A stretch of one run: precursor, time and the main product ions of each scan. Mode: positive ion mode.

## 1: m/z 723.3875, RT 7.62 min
525.2261 Th, 999
553.2593 Th, 277
184.0724 Th, 238
723.3896 Th, 228
526.2326 Th, 155
554.2573 Th, 147
666.4783 Th, 147
277.0970 Th, 130
234.1135 Th, 128
705.2574 Th, 124
239.0944 Th, 120
165.0119 Th, 112
319.2212 Th, 112
380.2138 Th, 105

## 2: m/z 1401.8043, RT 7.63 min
723.3854 Th, 999
724.3903 Th, 564
701.4100 Th, 343
702.4170 Th, 171
702.4834 Th, 139
524.6130 Th, 107
725.5540 Th, 107
693.6757 Th, 97
839.6189 Th, 97
718.3796 Th, 90
726.5048 Th, 90
721.5892 Th, 89
701.4617 Th, 87
704.5766 Th, 79

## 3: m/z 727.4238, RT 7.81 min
727.4232 Th, 999
435.3048 Th, 560
315.1061 Th, 284
581.3721 Th, 177
503.2467 Th, 166
426.2758 Th, 161
515.3027 Th, 125
557.2812 Th, 125
184.1762 Th, 118
211.1320 Th, 118
159.0656 Th, 116
725.4078 Th, 116
153.0219 Th, 113
203.1162 Th, 108

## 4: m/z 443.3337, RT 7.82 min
443.3331 Th, 999
283.2649 Th, 140
340.3193 Th, 129
284.2621 Th, 123
89.0600 Th, 109
341.3274 Th, 97
102.0911 Th, 87
340.3765 Th, 81
312.9411 Th, 80
227.0533 Th, 79
159.0656 Th, 78
336.9451 Th, 76
266.9698 Th, 75
285.2667 Th, 73

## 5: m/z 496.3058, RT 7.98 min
260.1635 Th, 999
261.1670 Th, 304
139.0757 Th, 100
251.1060 Th, 95
138.0111 Th, 89
215.8078 Th, 83
162.0503 Th, 79
237.1035 Th, 79
135.1236 Th, 73
159.0731 Th, 72
496.2986 Th, 72
398.9829 Th, 68
161.1283 Th, 66
172.0826 Th, 62

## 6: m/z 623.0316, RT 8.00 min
623.0320 Th, 999
540.0057 Th, 844
477.9883 Th, 347
558.0186 Th, 137
455.9829 Th, 131
393.9686 Th, 129
475.9917 Th, 115
413.9744 Th, 113
331.9531 Th, 87
290.9264 Th, 78
415.9715 Th, 73
479.0105 Th, 72
541.0179 Th, 68
333.9544 Th, 66

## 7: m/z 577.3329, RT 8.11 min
379.1677 Th, 999
407.1998 Th, 515
408.2026 Th, 251
380.1760 Th, 242
104.9934 Th, 168
233.1138 Th, 157
575.4069 Th, 117
379.2207 Th, 114
115.0912 Th, 110
420.2206 Th, 100
557.4936 Th, 100
235.1182 Th, 97
234.1469 Th, 95
203.9301 Th, 91

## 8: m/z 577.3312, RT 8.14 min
379.1706 Th, 999
408.2052 Th, 493
407.2001 Th, 351
380.1703 Th, 290
233.1098 Th, 165
264.1322 Th, 154
104.9937 Th, 149
577.3281 Th, 125
113.0784 Th, 123
115.0763 Th, 123
124.1225 Th, 116
149.0161 Th, 113
215.1034 Th, 111
129.0561 Th, 106

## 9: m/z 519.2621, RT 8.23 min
519.2602 Th, 999
251.0493 Th, 175
363.1781 Th, 168
489.3485 Th, 157
320.9887 Th, 155
253.0439 Th, 148
134.0467 Th, 141
133.0703 Th, 134
517.3325 Th, 127
151.0733 Th, 122
307.1170 Th, 120
364.1754 Th, 118
169.0064 Th, 115
365.1788 Th, 108

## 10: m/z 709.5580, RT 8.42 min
353.2636 Th, 999
379.2801 Th, 731
380.2845 Th, 201
354.2715 Th, 175
333.9931 Th, 95
184.0748 Th, 91
523.4760 Th, 84
378.3282 Th, 82
378.2952 Th, 78
379.3408 Th, 76
163.1479 Th, 60
107.0848 Th, 53
355.2701 Th, 48
171.0645 Th, 47

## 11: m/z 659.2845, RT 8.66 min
659.2881 Th, 999
333.9987 Th, 204
109.1019 Th, 175
226.2692 Th, 166
288.1984 Th, 161
638.3243 Th, 157
267.1224 Th, 145
260.1573 Th, 141
379.2762 Th, 132
525.1652 Th, 129
401.2932 Th, 125
276.9354 Th, 123
471.9388 Th, 123
406.8434 Th, 120

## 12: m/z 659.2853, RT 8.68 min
659.2847 Th, 999
514.3058 Th, 175
501.9076 Th, 159
607.4141 Th, 150
336.1866 Th, 143
564.5278 Th, 138
639.3102 Th, 138
290.0168 Th, 133
375.0875 Th, 126
290.1590 Th, 124
333.9905 Th, 124
617.2173 Th, 124
465.3290 Th, 122
333.2444 Th, 119

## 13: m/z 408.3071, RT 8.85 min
184.0745 Th, 999
195.0899 Th, 626
264.2740 Th, 612
265.2671 Th, 419
250.1688 Th, 380
298.2601 Th, 374
221.1760 Th, 361
135.0081 Th, 355
209.0114 Th, 355
406.3463 Th, 355
93.0679 Th, 348
124.9993 Th, 348
183.0852 Th, 329
186.0694 Th, 329

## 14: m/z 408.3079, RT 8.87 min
184.0764 Th, 999
264.2647 Th, 865
182.0815 Th, 488
183.0852 Th, 439
107.0848 Th, 396
125.0059 Th, 384
195.0926 Th, 353
143.9993 Th, 323
178.1218 Th, 323
185.0783 Th, 317
194.1655 Th, 317
237.1372 Th, 298
247.1871 Th, 280
103.0688 Th, 274

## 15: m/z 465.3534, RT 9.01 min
465.3547 Th, 999
148.1120 Th, 150
288.1545 Th, 148
284.1329 Th, 145
191.1030 Th, 141
278.1383 Th, 139
283.2724 Th, 139
239.1526 Th, 134
107.0828 Th, 132
422.2835 Th, 129
227.0173 Th, 114
347.1949 Th, 109
421.2057 Th, 109
172.1921 Th, 100

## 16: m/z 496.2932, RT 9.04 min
496.2924 Th, 999
123.1146 Th, 231
129.1057 Th, 214
137.0599 Th, 173
259.1354 Th, 173
151.1050 Th, 168
234.1711 Th, 160
332.1746 Th, 158
168.0257 Th, 155
441.8177 Th, 153
280.1495 Th, 150
249.1473 Th, 145
159.1182 Th, 135
385.2106 Th, 130

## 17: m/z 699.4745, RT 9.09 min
184.0733 Th, 999
291.2204 Th, 244
175.1328 Th, 221
233.1730 Th, 210
255.1414 Th, 174
186.1228 Th, 170
523.4743 Th, 160
391.8205 Th, 158
591.0738 Th, 154
93.0679 Th, 149
155.0176 Th, 149
117.0034 Th, 147
117.0905 Th, 142
203.1218 Th, 142

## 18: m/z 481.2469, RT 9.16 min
481.2454 Th, 999
441.3016 Th, 282
93.0717 Th, 133
270.1837 Th, 127
214.9733 Th, 125
315.2979 Th, 122
121.0675 Th, 110
204.1798 Th, 107
105.0824 Th, 105
187.1527 Th, 103
220.2073 Th, 103
275.0893 Th, 103
125.1366 Th, 97
217.1179 Th, 97

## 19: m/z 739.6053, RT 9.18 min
381.2964 Th, 999
382.2989 Th, 200
385.2336 Th, 105
383.2971 Th, 56
184.0708 Th, 47
379.3020 Th, 44
414.2706 Th, 41
382.3401 Th, 40
601.5187 Th, 40
602.5195 Th, 39
120.9661 Th, 35
399.1217 Th, 35
149.0205 Th, 34
385.2924 Th, 34

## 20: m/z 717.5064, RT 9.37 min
184.0732 Th, 999
575.5056 Th, 433
577.5150 Th, 356
117.0919 Th, 276
578.5204 Th, 272
576.5076 Th, 232
233.1738 Th, 192
291.2125 Th, 174
605.5498 Th, 163
215.1432 Th, 152
175.1315 Th, 145
573.4879 Th, 129
563.3722 Th, 126
579.5253 Th, 115

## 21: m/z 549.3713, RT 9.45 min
264.2675 Th, 999
185.0796 Th, 176
278.2894 Th, 124
265.2679 Th, 122
282.2819 Th, 119
167.0711 Th, 116
491.3322 Th, 109
547.3632 Th, 97
534.5197 Th, 96
250.2498 Th, 93
549.3764 Th, 90
165.0500 Th, 83
437.2085 Th, 83
335.2103 Th, 81

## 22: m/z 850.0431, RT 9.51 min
808.0008 Th, 999
184.0739 Th, 491
809.0035 Th, 424
165.0986 Th, 224
808.8306 Th, 183
191.1387 Th, 177
438.8436 Th, 177
847.1403 Th, 177
217.1209 Th, 174
105.0437 Th, 168
483.3337 Th, 165
640.4905 Th, 165
808.1390 Th, 165
569.4265 Th, 163

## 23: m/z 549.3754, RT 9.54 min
264.2670 Th, 999
549.3780 Th, 396
407.2743 Th, 247
282.2756 Th, 231
379.2440 Th, 201
237.1471 Th, 170
278.2825 Th, 168
265.2743 Th, 151
252.2690 Th, 138
335.2212 Th, 124
270.2813 Th, 97
250.2489 Th, 96
438.2190 Th, 89
276.0389 Th, 87

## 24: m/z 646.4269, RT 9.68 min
646.4250 Th, 999
534.3004 Th, 313
264.2676 Th, 273
586.4138 Th, 271
298.1644 Th, 232
280.1540 Th, 203
414.2608 Th, 195
590.4095 Th, 174
262.1433 Th, 171
526.3813 Th, 168
278.1343 Th, 164
474.2789 Th, 161
644.4266 Th, 142
260.1656 Th, 135

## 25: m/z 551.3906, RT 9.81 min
264.2700 Th, 999
551.3915 Th, 338
381.2591 Th, 296
265.2683 Th, 237
282.2766 Th, 237
414.2617 Th, 159
409.2954 Th, 153
252.2730 Th, 147
243.0788 Th, 125
279.2838 Th, 124
117.9606 Th, 122
109.0749 Th, 109
494.0072 Th, 107
207.1732 Th, 106

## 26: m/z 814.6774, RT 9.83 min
184.0734 Th, 999
616.6066 Th, 178
185.0768 Th, 108
264.2624 Th, 92
617.5975 Th, 89
676.6294 Th, 79
675.6293 Th, 74
634.6146 Th, 68
370.4204 Th, 66
229.1908 Th, 64
390.2166 Th, 60
252.2664 Th, 57
286.1790 Th, 57
604.5973 Th, 57

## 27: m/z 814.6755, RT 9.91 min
184.0726 Th, 999
616.5932 Th, 184
252.2643 Th, 129
617.5999 Th, 123
634.6103 Th, 116
635.6216 Th, 94
264.2704 Th, 94
185.0812 Th, 79
605.6149 Th, 64
604.6058 Th, 54
417.2536 Th, 54
98.0597 Th, 50
282.2913 Th, 50
612.7165 Th, 48

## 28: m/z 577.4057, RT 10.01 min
577.4040 Th, 999
407.2759 Th, 889
363.2497 Th, 374
408.2705 Th, 336
364.2501 Th, 329
379.2436 Th, 308
237.1424 Th, 289
574.3596 Th, 210
198.1634 Th, 188
378.9045 Th, 179
574.5154 Th, 157
147.1169 Th, 155
390.2718 Th, 153
375.2183 Th, 141

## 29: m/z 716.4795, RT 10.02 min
184.0732 Th, 999
87.0442 Th, 615
577.5160 Th, 583
203.1276 Th, 427
417.2400 Th, 365
233.1751 Th, 354
229.1412 Th, 320
200.1214 Th, 297
261.1708 Th, 286
319.2093 Th, 278
204.1345 Th, 263
291.2188 Th, 228
175.1326 Th, 209
575.5020 Th, 203

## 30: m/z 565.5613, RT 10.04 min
282.2792 Th, 999
310.3094 Th, 507
299.3060 Th, 463
327.3354 Th, 275
309.3253 Th, 227
281.2927 Th, 212
425.3933 Th, 186
283.2863 Th, 175
563.3444 Th, 170
341.2974 Th, 162
109.0832 Th, 153
359.2730 Th, 142
147.0783 Th, 140
238.1147 Th, 138

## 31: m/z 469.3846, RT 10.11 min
469.3846 Th, 999
455.7051 Th, 81
230.2574 Th, 71
124.0825 Th, 70
113.1016 Th, 69
384.3200 Th, 69
270.2410 Th, 67
125.1165 Th, 64
440.2965 Th, 61
191.1799 Th, 59
308.8156 Th, 59
307.7859 Th, 58
417.1154 Th, 58
194.0269 Th, 57

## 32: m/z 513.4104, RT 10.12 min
513.4122 Th, 999
408.7780 Th, 167
511.3842 Th, 159
429.2685 Th, 144
283.2572 Th, 116
429.1120 Th, 113
161.0548 Th, 105
284.1864 Th, 98
302.1726 Th, 98
89.0711 Th, 97
171.8244 Th, 97
191.1881 Th, 97
283.2888 Th, 93
369.3385 Th, 93

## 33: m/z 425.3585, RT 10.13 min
425.3597 Th, 999
359.1938 Th, 137
283.1987 Th, 123
187.1093 Th, 119
178.0474 Th, 116
283.1318 Th, 111
297.2481 Th, 107
184.8889 Th, 105
378.1696 Th, 104
123.1168 Th, 102
95.0846 Th, 97
135.1189 Th, 95
282.3163 Th, 95
159.0730 Th, 93

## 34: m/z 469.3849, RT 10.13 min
469.3875 Th, 999
197.1236 Th, 124
267.1223 Th, 98
220.7563 Th, 97
140.9550 Th, 95
467.3717 Th, 92
126.0879 Th, 91
255.2525 Th, 91
285.2900 Th, 91
203.1841 Th, 89
290.2063 Th, 81
440.2855 Th, 79
120.0918 Th, 78
428.3671 Th, 76

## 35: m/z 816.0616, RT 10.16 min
184.0758 Th, 999
244.1693 Th, 510
186.1234 Th, 437
796.6635 Th, 383
117.0908 Th, 331
175.1276 Th, 270
634.6102 Th, 270
616.5998 Th, 238
797.6698 Th, 175
813.5817 Th, 158
233.2110 Th, 154
264.2707 Th, 154
233.1747 Th, 145
217.1826 Th, 141

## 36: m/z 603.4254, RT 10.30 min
603.4193 Th, 999
490.3107 Th, 236
378.1802 Th, 203
491.3091 Th, 201
495.2691 Th, 193
225.0702 Th, 177
433.2899 Th, 167
600.4266 Th, 163
493.2801 Th, 145
124.1115 Th, 141
179.0048 Th, 137
457.3535 Th, 131
333.2046 Th, 129
598.1998 Th, 125

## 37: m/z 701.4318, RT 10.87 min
701.4290 Th, 999
605.5497 Th, 287
184.0732 Th, 132
606.5447 Th, 131
264.2655 Th, 102
429.2898 Th, 95
160.0224 Th, 85
245.0418 Th, 84
533.3089 Th, 84
641.5097 Th, 80
157.1212 Th, 77
286.2111 Th, 76
125.1323 Th, 75
265.2740 Th, 75

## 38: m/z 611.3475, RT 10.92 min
313.1799 Th, 999
553.3893 Th, 833
609.3336 Th, 306
314.1776 Th, 222
144.1162 Th, 158
264.2695 Th, 146
609.3774 Th, 146
609.4584 Th, 144
554.4052 Th, 142
243.2866 Th, 125
80.0499 Th, 123
409.3051 Th, 121
285.0049 Th, 119
241.0622 Th, 117

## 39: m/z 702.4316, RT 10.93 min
264.2694 Th, 999
702.4286 Th, 597
520.5018 Th, 260
605.5638 Th, 257
265.2693 Th, 218
323.2971 Th, 215
165.1676 Th, 190
135.1190 Th, 184
282.2730 Th, 184
151.1026 Th, 170
256.2636 Th, 170
184.1092 Th, 165
243.8546 Th, 165
282.3098 Th, 153

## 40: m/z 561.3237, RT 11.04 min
559.5215 Th, 999
561.3278 Th, 729
559.3779 Th, 652
282.2771 Th, 473
299.3094 Th, 238
515.3215 Th, 238
281.2911 Th, 156
96.0914 Th, 151
285.1235 Th, 151
558.9592 Th, 151
184.0710 Th, 140
141.9812 Th, 135
310.3549 Th, 135
433.2857 Th, 135

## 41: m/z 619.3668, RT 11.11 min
540.0078 Th, 999
475.9920 Th, 400
477.9861 Th, 400
619.3655 Th, 394
558.0195 Th, 372
393.9767 Th, 270
264.2666 Th, 263
395.9742 Th, 255
541.0093 Th, 246
351.9630 Th, 235
478.9811 Th, 210
559.5276 Th, 201
391.9682 Th, 188
331.9501 Th, 184

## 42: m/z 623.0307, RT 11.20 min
623.0286 Th, 999
540.0068 Th, 974
477.9866 Th, 417
393.9702 Th, 355
476.0002 Th, 289
558.0195 Th, 278
289.9438 Th, 222
619.3729 Th, 201
455.9913 Th, 197
519.9973 Th, 184
290.9330 Th, 175
235.0695 Th, 169
415.9698 Th, 162
338.0005 Th, 158

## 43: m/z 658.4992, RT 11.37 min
658.5024 Th, 999
656.4863 Th, 270
546.3758 Th, 211
80.9488 Th, 199
655.4734 Th, 161
416.2479 Th, 140
371.2288 Th, 138
386.2146 Th, 138
370.2604 Th, 134
588.5314 Th, 131
373.2769 Th, 129
547.3851 Th, 129
434.2449 Th, 125
227.1973 Th, 122

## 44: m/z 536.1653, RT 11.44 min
282.2776 Th, 999
299.0618 Th, 707
149.0437 Th, 387
264.2685 Th, 340
262.2527 Th, 324
147.0659 Th, 255
344.9717 Th, 187
326.9633 Th, 183
301.0526 Th, 178
345.0182 Th, 174
227.0445 Th, 172
167.0530 Th, 170
263.2540 Th, 152
267.0129 Th, 152

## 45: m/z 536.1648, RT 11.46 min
282.2805 Th, 999
299.0611 Th, 350
262.2574 Th, 341
149.0436 Th, 333
250.2532 Th, 316
264.2611 Th, 297
360.0296 Th, 297
359.0365 Th, 258
300.0642 Th, 224
453.7914 Th, 207
265.2706 Th, 193
341.0700 Th, 193
224.9227 Th, 190
227.0174 Th, 190

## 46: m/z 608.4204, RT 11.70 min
608.4165 Th, 999
311.3051 Th, 81
339.3290 Th, 74
131.0694 Th, 72
205.1216 Th, 72
606.3655 Th, 70
346.3105 Th, 68
132.9857 Th, 65
235.1796 Th, 63
279.2392 Th, 63
216.9223 Th, 61
601.2871 Th, 60
259.1264 Th, 59
575.5204 Th, 59

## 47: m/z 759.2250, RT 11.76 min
184.0724 Th, 999
299.0626 Th, 271
369.1176 Th, 138
300.0604 Th, 127
281.0519 Th, 110
429.0766 Th, 109
474.7071 Th, 92
417.0482 Th, 89
590.4707 Th, 89
90.9762 Th, 87
359.0269 Th, 87
506.1165 Th, 87
474.9886 Th, 84
240.0976 Th, 83

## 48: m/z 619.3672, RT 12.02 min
619.3697 Th, 999
540.0074 Th, 932
558.0120 Th, 583
477.9883 Th, 538
455.9921 Th, 397
556.4480 Th, 253
593.1982 Th, 221
393.9681 Th, 215
453.2014 Th, 208
247.9286 Th, 205
246.9124 Th, 202
493.3675 Th, 202
475.9879 Th, 199
282.9216 Th, 195

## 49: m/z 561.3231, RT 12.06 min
561.3210 Th, 999
515.3210 Th, 500
559.3820 Th, 400
559.5945 Th, 205
310.3111 Th, 202
458.4048 Th, 181
90.9763 Th, 172
96.9195 Th, 160
558.4404 Th, 156
559.5180 Th, 153
193.1202 Th, 137
363.2787 Th, 137
514.3698 Th, 118
240.8468 Th, 112

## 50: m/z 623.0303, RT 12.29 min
623.0303 Th, 999
540.0029 Th, 667
477.9911 Th, 366
289.9450 Th, 270
558.0170 Th, 222
620.3802 Th, 187
455.9852 Th, 179
619.3737 Th, 179
413.9853 Th, 172
271.9362 Th, 167
475.9965 Th, 165
574.3853 Th, 160
415.9719 Th, 153
332.0264 Th, 129

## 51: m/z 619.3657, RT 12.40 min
540.0052 Th, 999
477.9861 Th, 936
619.3645 Th, 730
455.9883 Th, 685
558.0097 Th, 600
548.4406 Th, 381
411.9605 Th, 345
312.9453 Th, 318
274.9312 Th, 309
573.3655 Th, 305
112.1145 Th, 300
393.9641 Th, 287
458.0179 Th, 287
602.0237 Th, 287

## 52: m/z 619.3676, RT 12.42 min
540.0098 Th, 999
393.9733 Th, 508
619.3704 Th, 485
331.9507 Th, 351
477.9804 Th, 314
455.9987 Th, 270
558.0214 Th, 241
411.9904 Th, 225
573.3625 Th, 210
475.9871 Th, 196
606.3279 Th, 191
611.0212 Th, 182
221.1468 Th, 180
478.9896 Th, 168

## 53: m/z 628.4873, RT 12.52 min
560.5034 Th, 999
561.5049 Th, 648
90.9819 Th, 193
166.0914 Th, 150
223.0725 Th, 150
511.3536 Th, 141
562.4780 Th, 138
260.2315 Th, 136
227.9621 Th, 126
562.3441 Th, 126
308.2158 Th, 122
312.2632 Th, 119
198.9958 Th, 117
369.3164 Th, 107

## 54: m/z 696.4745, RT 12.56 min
560.4998 Th, 999
561.5037 Th, 297
562.5090 Th, 107
694.6259 Th, 105
541.4427 Th, 92
646.5989 Th, 85
629.4921 Th, 83
651.6484 Th, 81
155.0725 Th, 78
158.0197 Th, 78
657.4664 Th, 78
433.2409 Th, 75
694.3734 Th, 75
693.5281 Th, 73

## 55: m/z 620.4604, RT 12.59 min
540.0062 Th, 999
560.5003 Th, 996
477.9891 Th, 538
558.0148 Th, 516
561.5051 Th, 500
393.9734 Th, 398
331.9553 Th, 271
618.4716 Th, 248
455.9879 Th, 207
562.4969 Th, 196
247.9261 Th, 182
341.0153 Th, 177
618.5128 Th, 177
475.9883 Th, 171

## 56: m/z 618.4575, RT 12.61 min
560.4988 Th, 999
540.0117 Th, 389
561.5050 Th, 383
573.3553 Th, 282
477.9857 Th, 240
558.0302 Th, 234
395.9633 Th, 200
616.5750 Th, 197
475.9932 Th, 191
455.9843 Th, 176
333.9505 Th, 170
267.9451 Th, 167
574.3661 Th, 167
245.9324 Th, 164

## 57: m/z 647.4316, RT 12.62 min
264.2688 Th, 999
265.2726 Th, 219
283.2897 Th, 219
252.2664 Th, 187
560.4977 Th, 166
282.2812 Th, 159
647.4371 Th, 148
645.4827 Th, 115
115.0891 Th, 103
333.2409 Th, 94
93.9599 Th, 92
98.9812 Th, 91
644.6180 Th, 89
404.3775 Th, 86

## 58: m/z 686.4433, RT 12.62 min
560.4983 Th, 999
561.5013 Th, 258
270.1885 Th, 174
505.3652 Th, 158
367.1760 Th, 141
542.4788 Th, 139
117.0959 Th, 136
665.7997 Th, 125
161.1155 Th, 123
264.2711 Th, 123
349.4099 Th, 123
533.3500 Th, 119
157.1212 Th, 117
683.4988 Th, 112

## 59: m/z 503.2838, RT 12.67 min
503.2843 Th, 999
399.2297 Th, 361
457.2775 Th, 202
387.1527 Th, 163
498.0324 Th, 124
501.3371 Th, 124
198.9256 Th, 119
368.9955 Th, 112
501.3976 Th, 112
179.1422 Th, 110
458.2716 Th, 102
436.2579 Th, 93
500.4975 Th, 93
459.2860 Th, 88

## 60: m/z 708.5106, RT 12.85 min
607.3901 Th, 999
551.3265 Th, 860
495.2654 Th, 855
663.4508 Th, 737
608.3903 Th, 475
664.4571 Th, 433
552.3298 Th, 260
496.2681 Th, 227
553.3350 Th, 191
439.2026 Th, 187
609.3981 Th, 171
705.4512 Th, 164
665.4540 Th, 162
705.9597 Th, 152

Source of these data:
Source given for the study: Homo sapiens
MS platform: maXis
Study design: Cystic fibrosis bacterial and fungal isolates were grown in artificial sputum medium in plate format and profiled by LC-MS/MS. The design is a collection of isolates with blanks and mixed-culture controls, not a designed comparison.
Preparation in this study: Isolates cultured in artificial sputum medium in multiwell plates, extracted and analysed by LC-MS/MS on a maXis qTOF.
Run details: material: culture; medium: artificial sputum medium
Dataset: CF Strains ASM Media
